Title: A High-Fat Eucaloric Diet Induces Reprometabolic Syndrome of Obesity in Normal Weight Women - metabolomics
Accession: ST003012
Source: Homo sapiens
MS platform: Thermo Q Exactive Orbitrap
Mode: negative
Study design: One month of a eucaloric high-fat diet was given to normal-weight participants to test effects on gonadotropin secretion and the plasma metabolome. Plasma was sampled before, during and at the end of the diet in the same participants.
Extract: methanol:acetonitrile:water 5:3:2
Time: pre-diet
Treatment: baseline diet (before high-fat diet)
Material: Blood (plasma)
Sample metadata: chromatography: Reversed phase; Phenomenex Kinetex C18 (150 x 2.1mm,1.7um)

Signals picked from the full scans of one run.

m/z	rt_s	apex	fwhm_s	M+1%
289.077	112	5.4e4	3	-
143.020	112	5.3e4	16	-
309.153	112	5.3e4	2	-
427.053	112	4.9e4	2	-
76.967	113	2.3e5	3	-
367.087	113	2.3e5	4	-
357.014	113	1.9e5	5	-
381.103	113	1.9e5	4	-
780.416	113	1.6e5	3	-
219.041	113	1.3e5	2	-
537.239	113	1.3e5	2	-
794.433	113	1.1e5	3	-
127.039	113	9.8e4	13	-
289.084	113	8.7e4	3	-
315.182	113	8.6e4	5	-
269.069	113	7.7e4	5	-
65.141	113	7.0e4	3	-
122.974	113	6.2e4	7	-
329.234	113	5.5e4	9	-
409.236	113	5.0e4	2	-
87.044	113	2.2e5	23	-
100.003	113	1.2e5	16	-
132.922	113	8.4e4	8	-
169.086	113	8.2e4	14	-
103.039	113	7.1e4	23	-
98.043	113	7.1e4	12	-
167.107	113	6.8e4	6	-
156.997	113	6.6e4	21	-
134.046	113	5.4e4	4	-
135.044	113	1.4e5	5	-
321.174	113	1.3e5	2	-
278.051	113	1.0e5	4	-
111.044	113	6.0e4	8	-
248.080	114	2.7e5	3	28
129.054	114	2.6e5	24	-
297.065	114	2.5e5	5	-
182.988	114	1.8e5	5	-
324.094	114	1.1e5	5	-
619.290	114	9.2e4	2	-
113.023	114	6.6e4	23	-
255.160	114	6.4e4	8	-
389.237	114	6.2e4	15	-
371.226	114	5.7e4	16	-
206.897	114	5.5e4	9	-
379.157	114	5.2e4	2	-
134.024	114	3.8e5	3	-
279.164	114	3.6e5	2	-
73.028	114	2.9e5	37	-
243.160	114	2.5e5	4	-
551.254	114	1.9e5	2	28
161.082	114	7.1e4	2	-
149.009	114	6.0e4	1	-
303.073	114	5.7e4	3	-
211.046	114	2.1e5	2	-
220.021	114	1.5e5	2	-
166.040	114	1.4e5	2	-
254.961	114	5.1e4	4	-
183.012	114	5.0e4	3	-
122.023	114	4.1e4	8	-
435.203	115	3.5e5	2	28
291.200	115	3.3e5	2	27
257.995	115	3.1e5	2	-
421.187	115	2.2e5	2	-
566.347	115	1.9e5	9	-
526.315	115	8.3e4	6	-
174.954	115	6.6e4	5	-
67.029	115	4.8e4	4	-
137.023	115	3.9e4	5	-
353.201	115	3.7e5	2	-
100.932	115	3.5e5	12	-
138.019	115	3.2e5	4	-
135.970	115	3.1e5	13	-
313.115	115	2.5e5	5	-
452.279	115	2.0e5	6	-
253.093	115	1.8e5	6	-
99.924	115	1.8e5	13	-
223.028	115	1.5e5	3	-
115.919	115	1.2e5	8	-
155.070	115	7.7e4	12	-
449.256	115	6.8e4	5	-
127.075	115	6.4e4	21	-
156.920	115	5.9e4	7	-
99.044	115	5.3e4	12	-
122.974	115	4.0e4	2	-
172.040	115	2.6e5	3	-
542.337	115	1.4e5	6	-
595.495	115	1.2e5	10	40
811.533	115	9.3e4	8	-
241.039	115	9.2e4	3	-
215.010	115	8.6e4	35	-
479.284	115	8.3e4	3	-
113.059	115	7.9e4	19	-
512.300	115	6.9e4	4	-
184.949	115	6.0e4	4	-
409.236	115	5.9e4	3	-
866.554	115	5.5e4	5	64
160.935	115	4.5e4	3	-
329.197	115	4.2e4	4	-
271.229	116	1.8e5	8	-
397.227	116	1.7e5	2	-
569.366	116	1.2e5	17	-
156.066	116	1.2e5	4	-
720.898	116	1.0e5	2	99
567.350	116	6.0e4	8	-
584.357	116	5.5e4	3	-
393.172	116	5.2e4	3	-
666.400	116	5.0e4	9	-
530.302	116	4.6e4	4	-
222.134	116	4.4e4	2	-
101.932	116	3.9e4	1	-
141.066	116	3.8e4	4	-
162.099	116	2.3e5	6	-
144.922	116	1.9e5	11	-
305.216	116	1.6e5	3	-
297.244	116	1.1e5	9	-
323.190	116	1.0e5	2	-
136.039	116	9.8e4	4	-
305.033	116	8.0e4	4	-
305.161	116	7.2e4	7	-
441.253	116	6.5e4	1	-
760.514	116	6.4e4	7	-
291.145	116	4.2e4	2	-
327.218	116	4.1e4	4	-
190.050	116	4.1e4	2	-
556.326	116	3.5e5	6	30
608.319	116	1.7e5	6	32
787.533	116	1.4e5	8	75
622.335	116	1.3e5	8	-
835.533	116	1.2e5	7	-
299.260	116	9.5e4	9	-
367.216	116	6.5e4	2	-
597.306	116	6.3e4	1	-
157.068	116	5.7e4	4	-
792.540	116	5.1e4	4	-
480.310	117	1.3e5	7	-
151.039	117	9.8e4	5	-
229.181	117	8.9e4	3	-
612.262	117	7.9e4	6	-
871.692	117	4.3e4	5	-
885.551	117	1.1e5	12	64
636.351	117	9.9e4	10	-
331.192	117	7.7e4	2	-
219.088	117	5.6e4	2	-
200.094	117	5.3e4	2	-
262.976	117	4.5e4	2	-
125.023	117	4.3e4	10	-
180.077	117	3.9e4	2	-
407.208	117	2.6e5	2	-
165.091	117	2.4e5	5	-
834.530	117	2.1e5	7	-
583.382	117	1.8e5	7	-
337.206	117	1.7e5	2	-
307.195	117	1.2e5	3	-
183.102	117	1.0e5	10	-
405.192	117	8.0e4	2	-
238.097	117	7.5e4	4	-
303.200	117	7.2e4	2	-
203.046	117	7.0e4	2	-
295.086	117	7.0e4	7	-
836.538	117	5.3e4	4	-
163.079	117	5.1e4	4	-
524.299	117	4.8e4	4	-
241.181	117	4.4e4	3	-
786.530	118	2.8e5	7	-
199.133	118	1.9e5	4	-
810.530	118	1.7e5	7	-
750.529	118	9.9e4	20	-
500.279	118	9.4e4	14	-
638.369	118	5.3e4	10	-
664.383	118	5.0e4	6	-
291.164	118	4.4e4	5	-
251.113	118	3.6e4	1	-
141.021	118	3.6e4	3	-
169.061	118	3.5e4	4	-
778.559	118	2.8e5	21	-
150.001	118	2.6e5	2	-
208.105	118	1.8e5	7	-
804.576	118	1.4e5	24	-
588.331	118	8.6e4	6	-
838.561	118	4.0e4	5	-
333.208	118	1.9e5	3	25
381.232	118	9.0e4	2	-
806.591	118	6.2e4	22	-
189.030	118	4.4e4	3	-
209.102	119	1.6e5	7	-
580.327	119	1.4e5	5	30
419.247	119	9.7e4	9	-
602.347	119	9.0e4	5	-
321.211	119	9.0e4	2	-
433.263	119	8.1e4	10	-
375.258	119	6.3e4	20	-
294.179	119	5.1e4	3	-
209.109	119	5.1e4	5	-
343.071	119	5.0e4	4	-
351.221	119	4.9e4	3	-
298.122	119	4.3e4	2	-
116.079	119	3.1e4	3	-
283.192	119	2.7e5	13	18
257.176	119	1.9e5	4	-
152.034	119	1.6e5	2	-
